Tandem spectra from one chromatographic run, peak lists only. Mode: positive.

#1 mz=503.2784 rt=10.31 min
mz_array <- c(157.1000, 311.1340, 321.1280, 457.2319, 457.2755, 462.0545, 478.8236, 483.3525, 500.9950, 501.5182)
intensity_array <- c(38, 34, 65, 34, 100, 32, 28, 28, 42, 34)

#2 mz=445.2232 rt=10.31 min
mz_array <- c(139.0768, 251.1243, 341.1907, 342.1120, 391.2128, 399.2365, 443.2736, 443.3032, 443.3376)
intensity_array <- c(15, 11, 23, 13, 20, 48, 38, 43, 100)

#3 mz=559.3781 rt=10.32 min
mz_array <- c(87.0462, 462.4654, 501.7288, 515.3132, 538.9842, 554.9249, 556.5252, 557.3358, 557.4500, 559.3795)
intensity_array <- c(6, 8, 6, 14, 6, 6, 5, 5, 6, 100)

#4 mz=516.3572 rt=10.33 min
mz_array <- c(84.0446, 133.8723, 140.0797, 239.1310, 285.1384, 381.1894, 411.2924, 455.3138, 479.3255, 516.3559)
intensity_array <- c(33, 21, 15, 15, 15, 14, 13, 13, 18, 100)

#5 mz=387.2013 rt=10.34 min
mz_array <- c(174.1137, 251.0879, 263.1200, 284.1469, 305.9398, 319.2329, 341.1935, 385.2536, 385.2907, 387.1970)
intensity_array <- c(4, 5, 4, 5, 6, 6, 14, 10, 6, 100)

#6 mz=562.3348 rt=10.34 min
mz_array <- c(155.8153, 179.1416, 230.0580, 252.2213, 515.3157, 559.3323, 559.3877, 559.5242, 560.3054, 560.3835)
intensity_array <- c(14, 20, 14, 18, 36, 45, 100, 45, 17, 34)

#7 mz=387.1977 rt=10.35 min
mz_array <- c(171.1138, 219.0138, 283.1538, 336.7110, 369.2210, 385.1579, 385.1968, 385.2509, 385.2998, 387.2020)
intensity_array <- c(4, 3, 3, 6, 5, 4, 3, 6, 5, 100)

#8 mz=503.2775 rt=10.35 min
mz_array <- c(215.1348, 343.1856, 399.2357, 457.2772, 475.2769, 500.3705, 500.4724, 501.3402, 501.3806, 503.2824)
intensity_array <- c(6, 7, 13, 13, 9, 7, 6, 14, 10, 100)

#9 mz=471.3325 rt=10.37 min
mz_array <- c(133.0986, 137.0951, 137.1290, 328.2014, 417.2419, 432.9918, 468.3143, 469.2163, 469.4227, 471.3289)
intensity_array <- c(4, 6, 5, 5, 4, 5, 8, 6, 4, 100)

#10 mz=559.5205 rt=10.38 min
mz_array <- c(87.0317, 310.3085, 515.3265, 516.3182, 536.8521, 554.8779, 556.3653, 556.9791, 557.3558, 559.5158)
intensity_array <- c(14, 12, 20, 12, 11, 14, 14, 12, 24, 100)

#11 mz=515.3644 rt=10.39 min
mz_array <- c(74.9337, 82.9435, 256.2642, 284.2627, 317.3231, 379.1843, 431.1984, 469.3191, 498.3319, 513.3511)
intensity_array <- c(25, 27, 31, 22, 32, 27, 32, 100, 22, 49)

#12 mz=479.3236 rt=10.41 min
mz_array <- c(87.0467, 98.9852, 147.0805, 244.2108, 271.1235, 311.1385, 422.9601, 437.9811, 450.2646, 479.3271)
intensity_array <- c(10, 17, 9, 8, 8, 17, 8, 8, 16, 100)

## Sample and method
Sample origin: Homo sapiens
MS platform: maXis
Study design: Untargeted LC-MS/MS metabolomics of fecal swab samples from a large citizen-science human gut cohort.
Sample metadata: clinical group: unhealthy (not otherwise specified); extract: 90% ethanol, resuspended in 50% methanol; material: feces
Project: AmericanGut3K dataset
Repository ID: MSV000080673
